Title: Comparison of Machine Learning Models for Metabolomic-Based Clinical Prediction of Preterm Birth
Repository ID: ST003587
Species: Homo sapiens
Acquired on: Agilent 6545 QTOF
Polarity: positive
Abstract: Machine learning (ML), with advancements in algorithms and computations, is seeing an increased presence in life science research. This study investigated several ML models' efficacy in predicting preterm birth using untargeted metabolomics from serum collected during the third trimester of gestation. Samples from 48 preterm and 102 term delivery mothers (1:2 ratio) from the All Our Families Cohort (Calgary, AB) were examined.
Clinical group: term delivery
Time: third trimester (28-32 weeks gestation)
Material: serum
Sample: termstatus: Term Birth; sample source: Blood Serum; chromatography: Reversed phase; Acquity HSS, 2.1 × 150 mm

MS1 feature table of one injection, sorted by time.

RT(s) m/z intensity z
745 143.959 2.9e3 -
746 140.995 1.2e3 -
746 139.988 1.2e3 -
746 85.941 7.6e2 -
746 286.905 5.8e2 -
746 186.980 2.2e3 -
746 245.879 7.2e2 -
747 126.967 7.9e2 -
749 659.286 2.8e3 1
749 525.316 1.3e3 1
749 548.393 1.1e3 -
749 727.272 7.6e2 -
749 489.352 6.6e2 -
749 407.149 5.7e2 -
750 405.152 1.3e3 -
750 341.159 7.8e2 -
750 568.564 7.0e2 -
750 463.337 6.5e2 -
750 535.395 1.4e3 1
750 140.067 1.1e3 -
750 90.976 5.7e2 -
751 509.379 8.6e2 -
751 640.344 6.4e2 -
751 524.602 7.5e2 -
752 383.199 5.8e2 -
753 381.203 1.5e3 -
754 460.267 1.2e3 -
755 145.954 1.3e3 -
756 101.964 6.4e2 -
756 114.956 7.1e2 -
757 284.910 1.3e3 -
757 548.611 7.8e2 -
758 286.905 5.7e2 -
758 243.884 1.8e3 -
761 536.611 8.3e2 1
764 365.176 6.2e2 -
765 363.182 1.9e3 -
766 574.408 7.0e2 -
771 502.387 2.1e3 1
774 469.387 1.3e3 1
776 582.205 1.2e3 1
777 514.445 1.0e3 -
777 584.487 8.7e2 -
777 559.129 7.4e2 1
778 513.351 2.8e3 1
778 591.385 1.4e3 1
778 605.374 6.1e2 -
778 535.334 5.8e2 -
778 583.393 2.7e3 1
778 537.410 1.1e3 1
778 559.394 6.8e2 -
778 541.384 6.5e2 -
778 140.068 1.1e3 -
778 489.353 9.8e2 -
779 607.390 1.7e3 1
779 586.502 1.0e3 1
779 158.964 1.7e3 -
779 401.135 9.9e2 -
779 107.966 8.4e2 -
779 659.375 7.2e2 -
779 515.368 1.2e3 1
779 517.127 6.6e2 -
780 90.976 1.9e3 -
780 449.140 1.1e3 -
780 226.951 3.2e3 -
780 437.192 1.2e3 -
781 243.941 1.0e3 -
783 406.328 2.3e3 1
784 514.444 9.3e2 1
784 429.403 5.7e2 -
788 407.169 8.0e2 -
788 140.068 6.4e2 -
788 585.407 1.1e3 1
788 563.426 3.9e3 1
788 339.181 1.6e3 1
789 586.502 6.8e2 -
789 341.177 6.4e2 -
792 578.403 5.8e2 -
794 642.210 6.4e2 -
795 613.181 1.5e3 -
795 641.212 1.9e3 -
797 612.181 4.3e3 -
806 123.091 1.2e3 -
809 409.234 5.9e2 -
822 483.306 1.3e3 1
826 365.134 1.2e3 -
832 105.953 8.5e2 -
839 633.148 6.3e2 1
841 494.564 7.6e2 -
845 460.267 1.2e3 -
846 617.473 8.8e2 -
846 519.400 8.1e2 -
846 382.223 8.0e2 -
846 542.475 7.6e2 -
846 341.197 6.3e2 -
846 388.210 6.1e2 -
853 441.403 7.0e2 -
860 146.980 3.7e3 -
862 713.233 4.2e3 -
865 103.955 2.1e3 -
868 715.231 1.3e3 -
869 393.296 8.1e2 -
870 714.231 3.1e3 -
875 585.268 1.7e3 1
878 523.599 5.9e2 -
882 338.341 4.0e3 1
883 57.934 7.3e2 -
883 162.944 9.5e2 -
883 113.947 8.4e2 -
883 125.972 7.5e2 -
884 147.952 6.6e2 -
884 139.988 4.5e3 -
884 102.954 6.3e2 -
884 126.967 3.0e3 -
884 245.879 2.8e3 -
884 286.905 2.2e3 -
885 70.991 4.0e3 -
885 187.983 8.6e2 -
885 71.990 6.9e2 -
885 203.970 4.4e3 -
885 115.964 3.0e3 -
885 141.983 1.7e3 -
885 84.945 1.6e3 -
885 188.979 1.3e3 -
885 92.503 1.2e3 -
885 92.006 1.0e3 -
885 453.783 9.5e2 -
885 494.810 9.4e2 -
886 140.995 4.4e3 -
886 114.956 4.0e3 -
886 160.949 2.4e3 -
886 124.964 2.1e3 -
886 91.008 1.6e3 -
886 128.963 1.1e3 -
886 117.959 1.1e3 -
886 75.945 6.5e2 -
886 86.941 6.4e2 -
886 85.941 2.8e3 -
886 78.999 9.2e2 -
886 252.972 6.5e2 -
886 70.495 5.7e2 -
886 142.991 1.7e3 -
886 116.952 1.5e3 -
886 87.936 1.2e3 -
886 138.980 1.0e3 -
886 285.911 8.6e2 -
887 111.020 9.6e2 -
887 101.964 2.2e3 -
887 202.978 6.1e2 -
887 100.075 5.7e2 -
890 281.247 7.1e2 -
896 653.426 7.6e2 1
903 691.155 5.7e2 -
904 226.950 7.2e2 -
905 684.201 3.7e3 1
905 90.507 3.1e3 -
907 122.053 2.9e3 -
907 118.122 6.8e2 -
917 118.122 5.8e2 -
923 118.122 5.7e2 -
940 118.122 6.5e2 -
948 122.054 3.0e3 -
952 924.013 2.5e3 -
986 118.122 5.7e2 -
998 118.122 5.7e2 -
1009 118.122 5.9e2 -
1020 924.013 2.4e3 -
1026 118.122 5.8e2 -
1041 118.122 5.7e2 -
1044 118.122 5.6e2 -
1065 118.122 5.8e2 -
1069 118.122 5.8e2 -
1077 118.122 6.0e2 -
1090 122.054 2.8e3 -
1121 118.122 6.0e2 -
1139 122.053 3.0e3 -
